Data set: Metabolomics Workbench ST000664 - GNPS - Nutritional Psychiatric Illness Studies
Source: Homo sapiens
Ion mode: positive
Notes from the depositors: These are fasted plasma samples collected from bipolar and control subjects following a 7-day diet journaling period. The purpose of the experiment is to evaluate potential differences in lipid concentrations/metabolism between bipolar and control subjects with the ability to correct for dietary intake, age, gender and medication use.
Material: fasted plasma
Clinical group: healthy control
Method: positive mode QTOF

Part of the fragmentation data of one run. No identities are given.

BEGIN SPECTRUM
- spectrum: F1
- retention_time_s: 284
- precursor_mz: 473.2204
# m/z|intensidade
147.021|130
147.118|43
165.031|58
210.993|34
229.003|48
305.035|54
361.097|125
417.160|1000
473.222|422
END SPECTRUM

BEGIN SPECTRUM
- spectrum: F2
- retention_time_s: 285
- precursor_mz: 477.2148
# m/z|intensidade
213.166|34
215.143|100
223.053|150
243.175|41
271.206|175
279.116|271
305.035|145
335.177|544
361.098|358
417.160|1000
477.218|32
END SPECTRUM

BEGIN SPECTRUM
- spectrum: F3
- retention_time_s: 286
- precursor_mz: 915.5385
# m/z|intensidade
195.035|108
237.084|1000
275.082|43
295.139|749
361.093|54
579.271|112
621.317|50
679.359|226
797.430|501
797.469|40
816.335|39
816.358|41
850.658|33
853.256|44
855.310|46
855.361|33
857.408|34
857.481|270
857.506|163
871.322|34
898.595|34
915.547|251
END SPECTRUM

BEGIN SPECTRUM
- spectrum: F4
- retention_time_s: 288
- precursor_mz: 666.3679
# m/z|intensidade
509.185|117
565.248|86
621.312|972
666.369|1000
END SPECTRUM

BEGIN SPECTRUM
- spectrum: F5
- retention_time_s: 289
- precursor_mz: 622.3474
# m/z|intensidade
215.143|48
216.147|41
223.052|183
224.055|99
271.206|90
272.210|120
279.115|160
280.118|131
335.177|135
336.182|182
397.060|52
398.063|46
433.155|42
434.159|59
453.123|177
454.127|290
509.186|384
510.189|1000
565.249|126
566.252|731
620.322|32
END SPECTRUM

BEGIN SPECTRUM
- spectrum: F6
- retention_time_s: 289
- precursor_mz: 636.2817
# m/z|intensidade
219.177|32
223.052|226
271.208|249
280.123|72
397.062|129
398.056|345
433.151|90
434.149|135
453.114|292
453.124|230
454.132|782
509.182|658
510.194|1000
510.237|49
622.311|997
END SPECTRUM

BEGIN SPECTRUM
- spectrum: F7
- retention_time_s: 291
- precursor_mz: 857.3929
# m/z|intensidade
195.037|238
237.083|1000
643.296|31
857.384|478
END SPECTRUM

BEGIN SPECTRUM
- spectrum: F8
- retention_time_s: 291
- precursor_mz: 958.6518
# m/z|intensidade
509.185|92
565.246|105
621.310|1000
958.646|464
END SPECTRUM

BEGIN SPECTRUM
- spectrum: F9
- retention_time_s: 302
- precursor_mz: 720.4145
# m/z|intensidade
83.086|6
100.113|90
184.074|172
185.078|24
448.347|6
465.346|45
466.349|58
509.185|7
565.258|6
579.538|7
621.316|56
667.353|9
702.564|33
720.416|1000
END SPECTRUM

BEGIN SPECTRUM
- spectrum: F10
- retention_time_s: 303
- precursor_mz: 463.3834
# m/z|intensidade
55.057|16
71.052|27
71.084|36
109.102|34
125.056|96
125.128|36
127.039|134
137.060|76
147.065|52
167.068|139
177.089|57
191.113|67
195.038|60
199.114|61
205.161|31
337.331|59
337.355|119
399.372|86
403.356|387
409.345|87
417.372|66
427.358|22
427.368|134
428.364|45
430.097|67
445.359|312
445.386|247
446.128|68
463.379|1000
END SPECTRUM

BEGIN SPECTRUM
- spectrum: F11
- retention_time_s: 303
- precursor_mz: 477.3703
# m/z|intensidade
59.063|445
187.032|36
223.055|39
239.146|13
274.970|43
361.100|66
417.174|71
477.366|1000
END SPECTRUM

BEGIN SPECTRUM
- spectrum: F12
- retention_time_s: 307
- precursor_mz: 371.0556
# m/z|intensidade
59.062|456
116.968|361
129.056|43
134.980|29
184.855|31
195.037|778
232.982|80
268.263|123
268.950|65
293.006|78
311.000|112
329.011|174
353.048|56
354.375|95
371.054|1000
END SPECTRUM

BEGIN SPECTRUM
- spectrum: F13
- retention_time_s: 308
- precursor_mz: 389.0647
# m/z|intensidade
116.968|236
134.977|40
195.036|1000
371.056|203
389.064|64
END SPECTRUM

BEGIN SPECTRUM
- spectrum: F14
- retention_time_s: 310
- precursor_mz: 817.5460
# m/z|intensidade
163.113|50
179.106|71
184.074|23
195.037|26
219.175|243
308.126|21
346.185|13
364.186|62
470.233|123
526.293|122
576.276|35
582.355|41
632.333|106
688.397|402
744.454|208
759.575|14
800.530|148
817.551|1000
END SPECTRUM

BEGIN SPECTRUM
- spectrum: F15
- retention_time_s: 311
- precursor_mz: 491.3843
# m/z|intensidade
59.063|610
100.111|31
323.111|30
435.240|46
459.381|98
491.385|1000
END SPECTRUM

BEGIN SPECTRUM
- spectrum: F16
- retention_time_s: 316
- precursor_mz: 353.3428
# m/z|intensidade
59.061|41
69.071|240
69.080|53
116.979|46
146.874|213
148.888|326
195.035|90
232.981|1000
250.993|220
292.998|337
293.009|680
294.020|367
311.011|113
311.029|113
END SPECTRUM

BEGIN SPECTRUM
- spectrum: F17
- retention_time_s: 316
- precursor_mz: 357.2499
# m/z|intensidade
59.062|43
79.054|22
81.069|17
86.096|17
86.105|17
118.921|54
124.998|14
162.947|298
176.957|25
180.960|54
184.080|17
194.962|17
222.014|18
236.238|88
254.155|30
264.272|78
340.350|46
348.242|403
357.250|1000
END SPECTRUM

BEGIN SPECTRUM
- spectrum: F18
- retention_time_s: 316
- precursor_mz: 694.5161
# m/z|intensidade
184.073|14
253.253|24
458.409|17
474.469|77
492.465|13
492.486|66
492.513|18
577.681|15
579.533|432
628.426|15
654.410|62
664.977|124
694.519|1000
END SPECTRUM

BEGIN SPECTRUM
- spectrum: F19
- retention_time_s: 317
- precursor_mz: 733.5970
# m/z|intensidade
184.074|398
675.543|1000
733.590|289
END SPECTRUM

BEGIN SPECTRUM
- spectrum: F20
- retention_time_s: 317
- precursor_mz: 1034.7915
# m/z|intensidade
104.105|52
514.461|283
599.511|140
638.426|96
638.447|311
638.462|128
697.524|1000
697.546|299
851.402|111
1034.791|449
END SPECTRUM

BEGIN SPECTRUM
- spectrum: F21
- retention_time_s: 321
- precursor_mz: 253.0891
# m/z|intensidade
59.063|406
116.968|670
134.979|54
195.037|1000
253.090|115
END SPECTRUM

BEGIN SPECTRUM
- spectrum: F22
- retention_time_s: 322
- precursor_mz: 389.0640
# m/z|intensidade
116.968|258
134.979|40
195.037|1000
371.055|193
389.067|65
END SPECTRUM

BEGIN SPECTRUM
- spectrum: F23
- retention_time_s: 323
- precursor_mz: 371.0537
# m/z|intensidade
59.063|132
110.948|41
116.969|368
118.922|26
136.930|26
162.947|247
163.954|24
180.962|132
192.894|27
195.036|608
222.019|37
232.977|22
239.146|30
243.130|31
252.952|55
262.251|69
262.262|60
263.256|36
268.264|48
268.950|187
293.006|21
310.997|147
329.008|235
353.051|115
354.347|37
355.062|46
361.752|395
362.256|42
371.055|1000
END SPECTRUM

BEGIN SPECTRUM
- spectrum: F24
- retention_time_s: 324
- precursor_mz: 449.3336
# m/z|intensidade
59.063|1000
192.112|35
195.035|140
197.052|71
253.084|160
255.271|161
260.883|162
419.249|911
END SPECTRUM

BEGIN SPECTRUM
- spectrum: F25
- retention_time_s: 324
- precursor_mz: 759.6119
# m/z|intensidade
184.074|257
701.559|1000
END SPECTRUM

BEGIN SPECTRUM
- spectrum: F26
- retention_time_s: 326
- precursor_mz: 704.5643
# m/z|intensidade
184.074|241
185.077|103
186.078|79
187.081|12
686.559|7
704.568|1000
END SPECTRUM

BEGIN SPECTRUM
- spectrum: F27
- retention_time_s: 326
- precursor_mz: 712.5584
# m/z|intensidade
59.063|84
184.074|343
540.474|270
664.470|338
701.560|1000
712.569|32
END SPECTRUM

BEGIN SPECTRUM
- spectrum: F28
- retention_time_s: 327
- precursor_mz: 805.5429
# m/z|intensidade
540.475|104
664.463|156
723.540|794
724.542|36
743.530|25
746.468|38
774.521|25
787.588|32
802.474|27
802.500|36
805.549|1000
END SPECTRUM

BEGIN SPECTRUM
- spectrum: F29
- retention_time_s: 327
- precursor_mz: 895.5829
# m/z|intensidade
184.074|191
701.559|1000
895.592|206
END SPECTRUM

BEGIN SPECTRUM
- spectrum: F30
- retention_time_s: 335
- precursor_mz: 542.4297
# m/z|intensidade
114.066|267
165.091|26
222.995|20
225.007|122
235.031|56
237.050|12
241.002|21
243.020|45
253.038|51
271.050|13
328.205|15
428.353|13
429.374|29
483.250|21
495.300|13
495.318|16
507.332|348
524.370|11
525.348|46
525.382|30
542.434|1000
END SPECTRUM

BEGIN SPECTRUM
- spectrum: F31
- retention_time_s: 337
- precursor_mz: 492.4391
# m/z|intensidade
149.023|36
165.092|133
166.084|172
251.046|114
251.060|70
307.113|484
345.359|55
363.174|767
419.231|273
419.251|221
429.370|1000
447.346|63
475.296|941
475.334|32
END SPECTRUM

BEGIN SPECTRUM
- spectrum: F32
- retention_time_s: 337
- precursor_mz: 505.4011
# m/z|intensidade
59.063|1000
445.371|59
447.376|48
505.396|858
END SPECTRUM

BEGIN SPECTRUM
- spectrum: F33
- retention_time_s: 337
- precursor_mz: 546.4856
# m/z|intensidade
83.088|41
100.113|784
165.096|38
466.400|193
529.363|309
546.485|1000
END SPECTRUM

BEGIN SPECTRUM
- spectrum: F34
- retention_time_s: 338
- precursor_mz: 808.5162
# m/z|intensidade
184.074|728
185.078|167
355.126|97
469.362|378
528.485|89
540.470|427
614.186|320
623.495|129
625.490|48
625.528|97
664.476|399
711.534|942
723.483|69
723.510|69
723.541|1000
726.517|104
748.517|35
749.483|106
749.504|35
777.527|72
790.538|36
END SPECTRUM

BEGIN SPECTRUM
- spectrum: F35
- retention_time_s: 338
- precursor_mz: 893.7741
# m/z|intensidade
165.090|168
184.072|36
327.291|79
429.373|1000
430.374|217
446.395|74
447.375|55
613.527|43
614.526|303
615.526|227
615.566|87
616.526|362
652.461|89
711.534|93
876.548|155
END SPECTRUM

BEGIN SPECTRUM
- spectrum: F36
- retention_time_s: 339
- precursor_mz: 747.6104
# m/z|intensidade
184.073|493
689.559|1000
747.600|826
END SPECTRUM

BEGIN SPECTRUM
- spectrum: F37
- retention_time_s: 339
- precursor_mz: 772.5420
# m/z|intensidade
184.073|148
528.507|10
529.483|12
653.466|33
711.553|13
712.548|127
714.490|5
741.549|14
770.068|6
772.546|1000
END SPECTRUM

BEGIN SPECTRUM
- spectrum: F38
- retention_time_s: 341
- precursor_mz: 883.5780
# m/z|intensidade
184.073|214
689.559|1000
852.492|36
END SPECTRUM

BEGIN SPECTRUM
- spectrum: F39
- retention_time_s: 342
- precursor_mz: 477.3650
# m/z|intensidade
59.063|1000
89.059|83
116.967|70
121.099|39
133.086|54
134.094|68
141.050|84
152.079|44
178.123|126
195.032|197
195.043|33
252.055|37
283.117|79
309.111|41
314.983|84
331.030|86
373.133|68
380.338|46
417.164|144
432.362|441
445.364|50
459.409|50
460.172|227
460.266|76
460.285|556
END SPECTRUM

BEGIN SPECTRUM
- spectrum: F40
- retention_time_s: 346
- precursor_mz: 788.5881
# m/z|intensidade
184.075|168
730.536|1000
END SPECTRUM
